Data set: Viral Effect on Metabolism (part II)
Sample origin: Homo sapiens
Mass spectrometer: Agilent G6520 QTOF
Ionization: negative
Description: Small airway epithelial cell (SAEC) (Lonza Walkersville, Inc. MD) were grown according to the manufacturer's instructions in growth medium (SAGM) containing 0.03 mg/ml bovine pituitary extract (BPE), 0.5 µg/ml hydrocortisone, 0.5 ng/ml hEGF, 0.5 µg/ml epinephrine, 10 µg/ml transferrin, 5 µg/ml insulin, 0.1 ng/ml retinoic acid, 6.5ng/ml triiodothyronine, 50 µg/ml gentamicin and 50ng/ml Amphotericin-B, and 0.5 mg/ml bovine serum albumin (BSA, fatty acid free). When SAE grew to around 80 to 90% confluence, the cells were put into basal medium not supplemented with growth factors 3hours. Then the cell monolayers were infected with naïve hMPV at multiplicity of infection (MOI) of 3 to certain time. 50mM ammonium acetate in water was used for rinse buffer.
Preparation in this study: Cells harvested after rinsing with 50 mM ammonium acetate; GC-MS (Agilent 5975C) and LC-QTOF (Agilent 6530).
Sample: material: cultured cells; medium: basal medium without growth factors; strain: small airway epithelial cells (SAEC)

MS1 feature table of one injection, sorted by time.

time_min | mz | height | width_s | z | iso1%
6.62 | 377.085 | 1.4e3 | 62 | - | -
6.62 | 354.850 | 1.1e3 | 8 | - | -
6.62 | 383.121 | 1.1e3 | 28 | - | -
6.64 | 122.967 | 1.9e3 | 111 | - | -
6.64 | 194.939 | 1.5e3 | 111 | - | -
6.64 | 194.056 | 1.5e3 | 101 | - | -
6.64 | 341.027 | 1.3e3 | 25 | - | -
6.65 | 173.957 | 1.3e3 | 51 | - | -
6.67 | 433.292 | 1.8e3 | 115 | - | -
6.67 | 316.064 | 1.3e3 | 18 | - | -
6.67 | 416.267 | 1.3e3 | 51 | - | -
6.70 | 202.052 | 3.3e3 | 54 | - | -
6.70 | 262.072 | 1.5e3 | 61 | - | -
6.70 | 365.108 | 1.4e3 | 37 | - | -
6.70 | 344.979 | 1.3e3 | 135 | - | -
6.70 | 354.853 | 1.2e3 | 96 | - | -
6.72 | 263.042 | 2.3e3 | 28 | - | -
6.72 | 257.046 | 1.4e3 | 26 | - | -
6.72 | 265.027 | 1.3e3 | 21 | - | -
6.74 | 181.069 | 1.9e3 | 61 | - | -
6.74 | 289.072 | 1.4e3 | 30 | - | -
6.74 | 98.952 | 1.1e3 | 64 | - | -
6.75 | 248.048 | 2.3e3 | 31 | - | -
6.75 | 132.936 | 1.4e3 | 112 | - | -
6.75 | 318.146 | 1.2e3 | 32 | - | -
6.75 | 414.251 | 1.1e3 | 23 | - | -
6.77 | 242.177 | 1.9e3 | 47 | - | -
6.77 | 235.000 | 1.2e3 | 18 | - | -
6.77 | 132.996 | 1.1e3 | 43 | - | -
6.79 | 140.033 | 1.2e3 | 25 | - | -
6.79 | 341.021 | 1.1e3 | 8 | - | -
6.80 | 334.144 | 1.1e3 | 23 | - | -
6.84 | 844.945 | 1.7e3 | 237 | - | -
6.84 | 351.094 | 1.6e3 | 107 | - | -
6.84 | 287.101 | 1.5e3 | 59 | - | -
6.84 | 220.064 | 1.5e3 | 40 | - | -
6.84 | 530.965 | 1.1e3 | 67 | - | -
6.85 | 365.103 | 1.5e3 | 4 | - | -
6.85 | 365.264 | 1.4e3 | 241 | - | -
6.87 | 192.069 | 1.5e3 | 44 | - | -
6.89 | 388.132 | 1.2e3 | 27 | - | -
6.92 | 235.181 | 2.1e3 | 88 | - | -
6.92 | 291.104 | 1.2e3 | 8 | - | -
6.92 | 116.998 | 1.1e3 | 113 | - | -
6.97 | 158.083 | 1.3e3 | 53 | - | -
6.99 | 359.068 | 2.3e3 | 68 | - | -
6.99 | 263.038 | 2.1e3 | 8 | - | -
6.99 | 223.013 | 2.0e3 | 14 | - | -
7.02 | 348.117 | 1.7e3 | 29 | 1 | 28
7.04 | 269.247 | 1.5e3 | 194 | - | -
7.04 | 373.061 | 1.4e3 | 4 | - | -
7.09 | 487.178 | 1.5e3 | 46 | - | -
7.09 | 435.112 | 1.2e3 | 9 | 1 | 39
7.14 | 426.155 | 1.4e3 | 56 | - | -
7.15 | 74.025 | 2.1e3 | 89 | - | -
7.15 | 373.065 | 1.5e3 | 22 | - | -
7.15 | 455.181 | 1.4e3 | 24 | - | -
7.15 | 287.099 | 1.3e3 | 11 | - | -
7.17 | 513.110 | 1.7e3 | 56 | 1 | 29
7.17 | 279.005 | 1.1e3 | 49 | - | -
7.19 | 331.087 | 2.9e3 | 63 | 1 | 21
7.19 | 498.221 | 1.4e3 | 13 | - | -
7.19 | 146.174 | 1.3e3 | 96 | - | -
7.19 | 237.090 | 1.2e3 | 49 | - | -
7.19 | 439.186 | 1.1e3 | 35 | - | -
7.20 | 130.992 | 3.3e3 | 276 | - | -
7.20 | 267.080 | 1.9e3 | 73 | - | -
7.24 | 449.126 | 1.4e3 | 51 | - | -
7.25 | 263.037 | 1.8e3 | 12 | - | -
7.25 | 218.994 | 1.7e3 | 48 | - | -
7.25 | 435.112 | 1.4e3 | 24 | - | -
7.27 | 291.126 | 2.2e3 | 11 | - | -
7.29 | 665.187 | 3.3e3 | 56 | - | -
7.30 | 205.052 | 1.9e3 | 7 | - | -
7.30 | 681.161 | 1.3e3 | 57 | - | -
7.30 | 427.174 | 1.1e3 | 20 | - | -
7.32 | 165.023 | 1.1e3 | 12 | - | -
7.34 | 124.007 | 2.2e3 | 66 | - | -
7.39 | 124.995 | 2.2e3 | 73 | - | -
7.39 | 230.039 | 1.2e3 | 61 | - | -
7.40 | 291.125 | 1.9e3 | 30 | - | -
7.42 | 129.090 | 1.6e3 | 69 | - | -
7.44 | 124.999 | 1.9e3 | 13 | - | -
7.44 | 413.111 | 1.1e3 | 47 | - | -
7.45 | 319.026 | 2.1e3 | 71 | - | -
7.45 | 389.037 | 1.2e3 | 17 | - | -
7.45 | 194.986 | 1.1e3 | 11 | - | -
7.47 | 242.076 | 1.6e3 | 41 | - | -
7.49 | 263.038 | 1.8e3 | 10 | - | -
7.50 | 263.034 | 2.0e3 | 27 | - | -
7.50 | 205.048 | 1.9e3 | 34 | - | -
7.52 | 158.082 | 1.2e3 | 47 | - | -
7.54 | 359.131 | 1.6e3 | 20 | - | -
7.54 | 287.098 | 1.3e3 | 11 | - | -
7.54 | 499.136 | 1.2e3 | 59 | - | -
7.55 | 345.091 | 1.1e3 | 7 | - | -
7.57 | 249.034 | 3.1e3 | 4 | - | -
7.59 | 261.057 | 1.2e3 | 19 | - | -
7.60 | 280.982 | 3.1e3 | 95 | - | -
7.62 | 455.180 | 1.3e3 | 34 | - | -
7.64 | 190.054 | 1.9e3 | 69 | - | -
7.65 | 435.120 | 1.1e3 | 10 | - | -
7.65 | 426.150 | 1.1e3 | 20 | - | -
7.67 | 253.020 | 1.4e3 | 23 | - | -
7.69 | 211.066 | 2.3e3 | 75 | - | -
7.69 | 375.120 | 2.1e3 | 76 | - | -
7.69 | 788.537 | 1.3e3 | 30 | - | -
7.69 | 389.035 | 1.1e3 | 11 | - | -
7.70 | 180.991 | 2.9e3 | 210 | - | -
7.70 | 144.995 | 1.6e3 | 63 | - | -
7.72 | 352.856 | 1.1e3 | 68 | - | -
7.74 | 121.030 | 3.2e3 | 90 | - | -
7.74 | 498.219 | 1.4e3 | 54 | - | -
7.74 | 176.986 | 1.1e3 | 9 | - | -
7.75 | 449.129 | 1.4e3 | 17 | - | -
7.77 | 391.093 | 1.2e3 | 31 | - | -
7.80 | 358.135 | 3.3e3 | 67 | - | -
7.80 | 384.144 | 2.8e3 | 67 | - | -
7.82 | 482.168 | 3.1e3 | 64 | - | -
7.84 | 649.214 | 3.6e3 | 58 | - | -
7.84 | 223.015 | 1.5e3 | 58 | - | -
7.84 | 336.098 | 1.3e3 | 67 | - | -
7.85 | 817.264 | 1.3e3 | 53 | - | -
7.85 | 194.054 | 1.3e3 | 9 | - | -
7.85 | 275.108 | 1.1e3 | 9 | - | -
7.87 | 519.119 | 2.2e3 | 61 | - | -
7.87 | 253.018 | 1.2e3 | 20 | - | -
7.89 | 503.145 | 2.6e3 | 65 | - | -
7.89 | 430.976 | 2.1e3 | 51 | - | -
7.89 | 833.239 | 1.3e3 | 56 | - | -
7.90 | 650.218 | 1.2e3 | 61 | - | -
7.90 | 267.079 | 1.1e3 | 18 | - | -
7.92 | 233.045 | 1.9e3 | 56 | - | -
7.94 | 168.046 | 2.6e3 | 83 | - | -
7.94 | 263.037 | 2.3e3 | 13 | - | -
7.94 | 253.022 | 1.1e3 | 13 | - | -
7.95 | 557.092 | 1.1e3 | 15 | - | -
7.97 | 344.098 | 1.5e3 | 80 | - | -
7.97 | 707.172 | 1.1e3 | 15 | - | -
7.99 | 194.056 | 1.4e3 | 42 | - | -
8.00 | 251.069 | 1.4e3 | 9 | - | -
8.02 | 555.095 | 2.4e3 | 20 | 1 | 24
8.02 | 541.116 | 1.5e3 | 31 | - | -
8.04 | 389.038 | 2.1e3 | 14 | - | -
8.04 | 251.073 | 1.5e3 | 24 | - | -
8.04 | 220.068 | 1.1e3 | 8 | - | -
8.05 | 444.986 | 1.8e3 | 8 | - | -
8.05 | 393.052 | 1.2e3 | 43 | - | -
8.07 | 337.235 | 1.9e3 | 202 | - | -
8.10 | 265.147 | 1.6e3 | 19 | - | -
8.10 | 257.063 | 1.2e3 | 9 | - | -
8.10 | 289.076 | 1.1e3 | 9 | - | -
8.12 | 539.120 | 2.9e3 | 32 | - | -
8.15 | 220.993 | 1.8e3 | 20 | - | -
8.15 | 487.278 | 1.4e3 | 40 | - | -
8.17 | 207.199 | 1.2e3 | 31 | - | -
8.19 | 389.041 | 1.9e3 | 20 | - | -
8.19 | 311.170 | 1.2e3 | 13 | - | -
8.22 | 444.994 | 2.6e3 | 29 | - | -
8.24 | 419.083 | 1.1e3 | 6 | - | -
8.25 | 325.181 | 1.2e3 | 11 | - | -
8.27 | 251.070 | 1.1e3 | 8 | - | -
8.30 | 336.908 | 1.1e3 | 35 | - | -
8.32 | 257.070 | 1.9e3 | 15 | - | -
8.32 | 388.133 | 1.2e3 | 29 | - | -
8.34 | 202.052 | 1.7e3 | 18 | - | -
8.34 | 276.953 | 1.1e3 | 27 | - | -
8.35 | 180.993 | 2.8e3 | 53 | - | -
8.35 | 129.045 | 1.5e3 | 13 | - | -
8.35 | 502.962 | 1.4e3 | 31 | - | -
8.35 | 287.100 | 1.2e3 | 41 | - | -
8.37 | 265.011 | 1.3e3 | 15 | - | -
8.37 | 419.089 | 1.1e3 | 9 | - | -
8.37 | 661.364 | 1.1e3 | 29 | 1 | 34
8.39 | 562.916 | 1.1e3 | 25 | - | -
8.40 | 657.035 | 1.4e3 | 19 | - | -
8.40 | 251.072 | 1.2e3 | 12 | - | -
8.42 | 488.983 | 3.3e3 | 23 | - | -
8.42 | 597.079 | 1.7e3 | 34 | - | -
8.42 | 599.078 | 1.2e3 | 31 | - | -
8.42 | 334.911 | 1.1e3 | 26 | - | -
8.42 | 714.992 | 1.1e3 | 18 | - | -
8.44 | 204.023 | 3.7e3 | 36 | - | -
8.44 | 504.958 | 1.7e3 | 27 | - | -
8.44 | 265.148 | 1.5e3 | 11 | - | -
8.44 | 446.999 | 1.4e3 | 32 | - | -
8.44 | 380.888 | 1.4e3 | 10 | - | -
8.44 | 175.162 | 1.3e3 | 6 | - | -
8.44 | 278.951 | 1.2e3 | 13 | - | -
8.45 | 380.071 | 1.6e3 | 29 | 1 | 37
8.45 | 265.147 | 1.3e3 | 83 | - | -
8.45 | 250.038 | 1.1e3 | 7 | - | -
8.47 | 320.934 | 3.6e3 | 23 | - | -
8.47 | 263.045 | 2.9e3 | 17 | - | -
8.47 | 376.895 | 2.3e3 | 21 | - | -
8.47 | 490.981 | 1.4e3 | 23 | - | -
8.49 | 486.986 | 3.5e3 | 21 | - | -
8.49 | 272.086 | 2.1e3 | 36 | - | -
8.49 | 137.035 | 1.9e3 | 74 | - | -
8.49 | 199.170 | 1.5e3 | 275 | - | -
8.49 | 655.037 | 1.3e3 | 22 | - | -
8.49 | 322.939 | 1.3e3 | 12 | - | -
8.49 | 604.903 | 1.1e3 | 14 | - | -
8.50 | 378.892 | 3.0e3 | 20 | - | -
8.50 | 124.994 | 1.3e3 | 14 | - | -
8.50 | 394.865 | 1.3e3 | 20 | - | -
8.52 | 318.937 | 3.4e3 | 24 | - | -
8.52 | 309.079 | 2.2e3 | 55 | - | -
8.54 | 546.943 | 2.4e3 | 19 | - | -
8.54 | 276.049 | 1.5e3 | 57 | - | -
8.54 | 438.028 | 1.1e3 | 20 | - | -
8.55 | 544.954 | 2.5e3 | 26 | - | -
8.55 | 233.002 | 1.4e3 | 40 | - | -
8.55 | 380.892 | 1.4e3 | 11 | - | -
8.55 | 323.109 | 1.2e3 | 32 | - | -
8.55 | 233.045 | 1.2e3 | 24 | - | -
8.57 | 225.002 | 3.1e3 | 40 | - | -
8.57 | 345.089 | 2.4e3 | 118 | - | -
8.57 | 226.999 | 1.2e3 | 39 | - | -
8.57 | 275.056 | 1.1e3 | 11 | - | -
8.59 | 263.050 | 3.2e3 | 12 | - | -
8.59 | 405.071 | 1.3e3 | 118 | - | -
8.60 | 272.089 | 1.6e3 | 8 | - | -
8.60 | 436.850 | 1.3e3 | 18 | - | -
8.60 | 339.035 | 1.3e3 | 21 | - | -
8.60 | 347.086 | 1.2e3 | 71 | - | -
8.60 | 470.250 | 1.1e3 | 48 | - | -
8.62 | 214.042 | 3.3e3 | 11 | - | -
8.62 | 579.016 | 2.0e3 | 14 | - | -
8.62 | 211.065 | 1.7e3 | 16 | - | -
8.62 | 269.978 | 1.2e3 | 27 | - | -
8.64 | 113.035 | 1.3e3 | 39 | - | -
8.64 | 419.084 | 1.3e3 | 48 | - | -
8.65 | 197.807 | 3.1e3 | 99 | - | -
8.65 | 581.011 | 2.4e3 | 15 | 1 | 27
8.65 | 638.971 | 1.7e3 | 16 | - | -
8.65 | 199.805 | 1.6e3 | 39 | - | -
8.65 | 694.946 | 1.5e3 | 10 | - | -
8.65 | 594.972 | 1.3e3 | 19 | - | -
8.65 | 272.084 | 1.2e3 | 5 | - | -
8.65 | 444.973 | 1.1e3 | 41 | - | -
8.67 | 186.043 | 2.3e3 | 71 | - | -
8.67 | 388.129 | 1.4e3 | 60 | - | -
8.67 | 636.976 | 1.3e3 | 16 | - | -
8.67 | 694.953 | 1.2e3 | 18 | - | -
8.67 | 479.073 | 1.2e3 | 15 | - | -
8.67 | 839.097 | 1.1e3 | 14 | - | -
8.67 | 841.094 | 1.1e3 | 16 | - | -
8.67 | 640.968 | 1.1e3 | 14 | - | -
8.69 | 214.038 | 2.5e3 | 18 | - | -
8.69 | 368.982 | 2.0e3 | 34 | - | -
8.69 | 430.972 | 1.2e3 | 11 | - | -
8.70 | 723.180 | 2.0e3 | 16 | 1 | 33
8.70 | 211.067 | 1.7e3 | 47 | - | -
8.70 | 112.985 | 1.1e3 | 57 | - | -
8.70 | 899.053 | 1.1e3 | 11 | - | -
8.72 | 134.896 | 2.0e3 | 111 | - | -
8.72 | 781.138 | 1.8e3 | 14 | 1 | 32
8.72 | 605.997 | 1.5e3 | 153 | - | -
8.72 | 519.174 | 1.4e3 | 4 | - | -
8.72 | 119.135 | 1.2e3 | 94 | - | -
8.74 | 665.222 | 3.5e3 | 17 | - | -
8.74 | 263.054 | 2.7e3 | 76 | - | -
8.74 | 320.094 | 1.6e3 | 7 | - | -
8.74 | 415.149 | 1.2e3 | 12 | - | -
8.74 | 204.025 | 1.1e3 | 8 | - | -
8.75 | 262.064 | 1.3e3 | 22 | - | -
8.77 | 250.040 | 1.3e3 | 44 | - | -
8.77 | 983.258 | 1.2e3 | 24 | - | -
8.77 | 171.026 | 1.2e3 | 20 | - | -
8.79 | 502.244 | 1.1e3 | 24 | - | -
8.80 | 313.021 | 2.2e3 | 89 | - | -
8.82 | 357.006 | 2.9e3 | 11 | - | -
8.82 | 289.075 | 1.2e3 | 12 | - | -
8.85 | 411.047 | 1.7e3 | 15 | - | -
8.85 | 202.054 | 1.4e3 | 27 | - | -
8.87 | 257.056 | 2.9e3 | 18 | - | -
8.87 | 426.941 | 1.3e3 | 85 | - | -
8.87 | 416.137 | 1.1e3 | 11 | - | -
8.89 | 571.103 | 3.4e3 | 86 | - | -
8.89 | 629.061 | 2.7e3 | 80 | - | -
8.90 | 515.144 | 1.8e3 | 43 | - | -
8.90 | 479.185 | 1.4e3 | 17 | - | -
8.92 | 761.252 | 1.3e3 | 39 | - | -
8.94 | 833.182 | 1.7e3 | 83 | - | -
8.94 | 775.224 | 1.4e3 | 32 | - | -
8.94 | 520.163 | 1.2e3 | 16 | - | -
8.94 | 590.253 | 1.2e3 | 20 | - | -
8.95 | 1034.307 | 1.4e3 | 34 | - | -
8.95 | 262.066 | 1.1e3 | 9 | - | -
8.97 | 146.066 | 1.8e3 | 11 | - | -
8.97 | 318.038 | 1.5e3 | 11 | - | -
8.97 | 518.183 | 1.3e3 | 54 | - | -
8.97 | 430.966 | 1.1e3 | 39 | - | -
8.99 | 831.184 | 2.6e3 | 85 | - | -
8.99 | 1091.265 | 1.4e3 | 35 | - | -
8.99 | 202.052 | 1.3e3 | 25 | - | -
9.00 | 1033.307 | 3.0e3 | 26 | - | -
9.00 | 364.116 | 2.5e3 | 29 | - | -
9.00 | 275.050 | 1.4e3 | 44 | - | -
9.00 | 457.149 | 1.2e3 | 27 | - | -
9.00 | 262.062 | 1.2e3 | 4 | - | -
9.02 | 230.986 | 2.3e3 | 39 | - | -
9.02 | 335.069 | 1.3e3 | 40 | - | -
9.02 | 394.159 | 1.3e3 | 44 | - | -
9.04 | 514.148 | 2.0e3 | 32 | - | -
9.05 | 253.074 | 2.2e3 | 53 | - | -
9.05 | 1021.331 | 1.2e3 | 36 | - | -
9.05 | 494.964 | 1.2e3 | 11 | - | -
9.09 | 393.162 | 2.9e3 | 47 | - | -
9.09 | 573.101 | 2.0e3 | 85 | - | -
9.09 | 527.127 | 1.3e3 | 9 | - | -
9.09 | 322.077 | 1.2e3 | 28 | - | -
9.09 | 129.090 | 1.1e3 | 45 | - | -
9.10 | 209.071 | 1.8e3 | 6 | - | -
9.10 | 732.182 | 1.6e3 | 46 | - | -
9.12 | 241.091 | 1.6e3 | 46 | - | -
9.12 | 891.141 | 1.5e3 | 81 | - | -
9.12 | 423.083 | 1.5e3 | 32 | - | -
9.12 | 1035.305 | 1.2e3 | 31 | - | -
9.12 | 434.943 | 1.2e3 | 10 | - | -
9.14 | 309.080 | 1.5e3 | 57 | - | -
9.15 | 112.985 | 1.2e3 | 69 | - | -
9.17 | 472.099 | 3.2e3 | 51 | - | -
9.17 | 530.061 | 1.6e3 | 52 | - | -
9.17 | 146.982 | 1.1e3 | 44 | - | -
9.19 | 674.221 | 2.9e3 | 46 | 1 | 34
9.19 | 415.146 | 1.8e3 | 43 | - | -
9.19 | 161.995 | 1.8e3 | 27 | - | -
9.19 | 889.142 | 1.5e3 | 83 | - | -
9.20 | 214.035 | 2.0e3 | 27 | - | -
9.20 | 236.066 | 1.8e3 | 32 | - | -
9.25 | 316.064 | 1.2e3 | 10 | - | -
9.25 | 520.159 | 1.2e3 | 11 | - | -
9.25 | 388.820 | 1.1e3 | 30 | - | -
9.25 | 734.185 | 1.1e3 | 33 | - | -
9.27 | 160.842 | 3.2e3 | 89 | - | -
9.27 | 113.034 | 1.7e3 | 41 | - | -
9.27 | 474.109 | 1.5e3 | 51 | - | -
9.27 | 532.062 | 1.3e3 | 46 | - | -
9.29 | 394.983 | 1.2e3 | 31 | - | -
9.32 | 322.074 | 1.4e3 | 13 | - | -
9.32 | 908.056 | 1.3e3 | 52 | - | -
9.32 | 470.253 | 1.2e3 | 34 | - | -
9.34 | 520.167 | 1.3e3 | 8 | - | -
9.34 | 391.128 | 1.2e3 | 30 | - | -
9.37 | 428.938 | 1.5e3 | 86 | - | -
9.37 | 446.075 | 1.4e3 | 62 | - | -
9.39 | 957.970 | 2.9e3 | 111 | - | -
9.39 | 223.020 | 1.6e3 | 32 | - | -
9.39 | 225.082 | 1.5e3 | 9 | - | -
9.39 | 579.169 | 1.3e3 | 9 | - | -
9.39 | 378.983 | 1.1e3 | 48 | - | -
9.40 | 339.037 | 1.2e3 | 19 | - | -
9.40 | 189.006 | 1.2e3 | 21 | - | -
9.42 | 433.181 | 1.4e3 | 19 | - | -
9.42 | 483.096 | 1.3e3 | 5 | - | -
9.42 | 192.033 | 1.1e3 | 31 | - | -
9.44 | 585.077 | 1.3e3 | 47 | - | -
9.45 | 637.070 | 1.3e3 | 21 | - | -
9.45 | 706.993 | 1.3e3 | 233 | - | -
9.45 | 494.964 | 1.1e3 | 5 | - | -
9.45 | 262.062 | 1.1e3 | 8 | - | -
9.47 | 356.007 | 2.9e3 | 66 | - | -
9.49 | 162.838 | 3.0e3 | 86 | - | -
9.49 | 956.976 | 1.8e3 | 112 | - | -
9.50 | 214.041 | 1.9e3 | 11 | - | -
9.50 | 150.886 | 1.7e3 | 50 | - | -
9.50 | 471.930 | 1.5e3 | 20 | - | -
9.50 | 579.157 | 1.4e3 | 17 | - | -
9.50 | 520.159 | 1.1e3 | 6 | - | -
9.54 | 474.920 | 1.6e3 | 10 | - | -
9.54 | 746.976 | 1.5e3 | 57 | - | -
9.54 | 470.250 | 1.2e3 | 32 | - | -
9.55 | 906.875 | 1.7e3 | 41 | - | -
9.55 | 650.303 | 1.7e3 | 98 | - | -
9.55 | 270.797 | 1.7e3 | 43 | - | -
9.55 | 305.021 | 1.5e3 | 11 | - | -
9.55 | 789.197 | 1.3e3 | 54 | - | -
9.57 | 526.883 | 2.8e3 | 46 | - | -
9.57 | 174.106 | 1.9e3 | 48 | - | -
9.57 | 262.065 | 1.2e3 | 8 | - | -
9.59 | 786.963 | 3.1e3 | 52 | - | -
9.59 | 413.966 | 1.8e3 | 53 | - | -
9.59 | 457.149 | 1.3e3 | 23 | - | -
9.59 | 473.922 | 1.1e3 | 36 | - | -
9.59 | 905.112 | 1.1e3 | 34 | - | -
9.60 | 790.958 | 3.6e3 | 51 | - | -
9.60 | 209.075 | 2.6e3 | 55 | - | -
9.60 | 231.062 | 2.3e3 | 53 | - | -
9.60 | 214.045 | 1.8e3 | 4 | - | -
9.60 | 378.980 | 1.2e3 | 8 | - | -
9.60 | 491.148 | 1.1e3 | 29 | - | -
9.62 | 729.241 | 2.4e3 | 56 | 1 | 38
9.62 | 447.180 | 1.5e3 | 54 | - | -
9.62 | 316.063 | 1.2e3 | 34 | - | -
9.62 | 474.121 | 1.1e3 | 11 | - | -
9.62 | 469.928 | 1.1e3 | 34 | - | -
9.62 | 487.278 | 1.1e3 | 27 | - | -
9.64 | 321.092 | 3.0e3 | 47 | - | -
